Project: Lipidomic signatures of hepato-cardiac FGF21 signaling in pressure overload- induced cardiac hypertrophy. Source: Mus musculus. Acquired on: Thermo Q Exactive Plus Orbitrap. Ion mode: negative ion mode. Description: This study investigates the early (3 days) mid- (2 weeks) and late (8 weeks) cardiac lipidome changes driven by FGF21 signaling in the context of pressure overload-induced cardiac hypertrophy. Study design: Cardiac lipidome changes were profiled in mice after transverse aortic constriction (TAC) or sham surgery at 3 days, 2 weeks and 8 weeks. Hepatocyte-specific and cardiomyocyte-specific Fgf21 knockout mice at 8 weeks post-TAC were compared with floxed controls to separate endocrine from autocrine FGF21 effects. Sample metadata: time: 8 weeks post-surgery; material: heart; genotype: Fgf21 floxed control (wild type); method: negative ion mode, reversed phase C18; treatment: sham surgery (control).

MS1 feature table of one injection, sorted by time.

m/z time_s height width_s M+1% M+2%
1423.966 916 1.8e5 8 95 -
746.617 916 1.0e5 8 - -
465.018 916 9.7e4 104 - -
453.018 916 7.1e4 129 - -
284.998 916 6.8e4 22 - -
389.006 916 6.6e4 24 - -
1471.963 917 1.3e5 8 - -
619.042 917 6.7e4 4 - -
451.003 917 6.5e4 34 - -
461.044 917 6.1e4 49 - -
561.037 917 1.0e5 77 - -
673.052 917 6.1e4 124 - -
724.488 918 1.0e5 10 117 -
262.995 918 8.7e4 66 - -
431.016 918 7.9e4 49 - -
413.026 918 6.8e4 21 - -
152.996 918 6.7e4 107 - -
1472.967 919 1.1e5 8 - -
449.007 919 6.7e4 49 - -
539.035 919 6.5e4 32 - -
599.035 920 7.5e4 59 - -
367.021 920 6.6e4 53 - -
265.011 920 7.2e4 233 - -
367.004 920 7.2e4 52 - -
591.048 920 6.6e4 74 - -
515.052 920 6.3e4 57 - -
427.042 920 6.2e4 10 - -
355.020 921 1.5e5 290 - -
212.997 921 1.0e5 9 - -
308.998 921 7.8e4 24 - -
397.031 921 7.7e4 160 - -
230.988 921 7.0e4 9 - -
655.061 921 6.9e4 37 - -
575.053 921 6.6e4 75 - -
635.054 921 6.5e4 19 - -
301.012 921 6.2e4 41 - -
665.044 921 6.0e4 96 - -
619.022 921 6.0e4 16 - -
158.892 922 2.2e5 11 - -
276.992 922 6.6e4 17 - -
379.021 923 6.1e4 15 - -
675.048 923 6.1e4 106 - -
175.087 925 8.3e4 94 - -
1198.880 925 7.8e4 6 - -
653.045 929 6.5e4 58 - -
367.021 930 7.0e4 17 - -
158.892 931 3.0e5 6 - -
248.826 931 1.5e5 44 - -
175.888 931 9.7e4 6 - -
161.888 931 6.0e4 7 - -
199.850 932 1.5e5 15 - -
1425.981 933 7.8e4 7 94 -
230.988 933 7.9e4 12 - -
389.006 933 6.0e4 14 - -
549.038 934 6.6e4 12 - -
537.018 934 6.3e4 13 - -
627.029 935 6.9e4 64 - -
385.011 935 6.8e4 22 - -
158.892 937 2.6e5 5 - -
673.482 937 8.0e4 87 - -
401.043 937 6.0e4 75 - -
1478.012 938 1.9e5 7 91 42
312.168 938 7.4e4 78 - -
377.005 939 6.3e4 9 - -
481.333 939 6.1e4 22 - -
178.855 939 1.7e5 11 - -
601.031 939 7.2e4 270 - -
296.997 939 6.3e4 9 - -
603.048 939 6.1e4 50 - -
559.022 939 6.0e4 20 - -
208.848 940 2.4e5 40 - -
177.907 940 7.6e4 23 - -
336.993 940 7.5e4 13 - -
175.050 940 7.1e4 82 - -
483.046 940 6.5e4 26 - -
605.044 940 6.1e4 54 - -
242.906 941 2.0e5 26 - -
237.867 941 9.2e4 33 - -
417.017 941 7.3e4 6 - -
725.045 941 6.2e4 6 - -
399.010 942 7.2e4 9 - -
212.910 942 6.4e4 45 - -
243.824 944 2.8e5 144 - -
240.825 944 2.4e5 79 - -
218.877 944 1.4e5 87 - -
201.858 944 1.3e5 47 - -
233.869 944 1.0e5 14 - -
338.858 944 9.0e4 48 - -
974.819 944 7.5e4 3 - -
203.082 944 7.3e4 80 - -
217.098 944 6.4e4 70 - -
417.037 944 6.3e4 14 - -
185.910 944 6.2e4 7 - -
224.871 944 6.1e4 7 - -
555.028 944 6.1e4 6 - -
166.086 944 2.0e5 70 - -
154.086 944 7.1e4 46 - -
424.178 944 6.7e4 10 - -
167.833 944 6.6e4 7 - -
657.057 945 7.4e4 85 - -
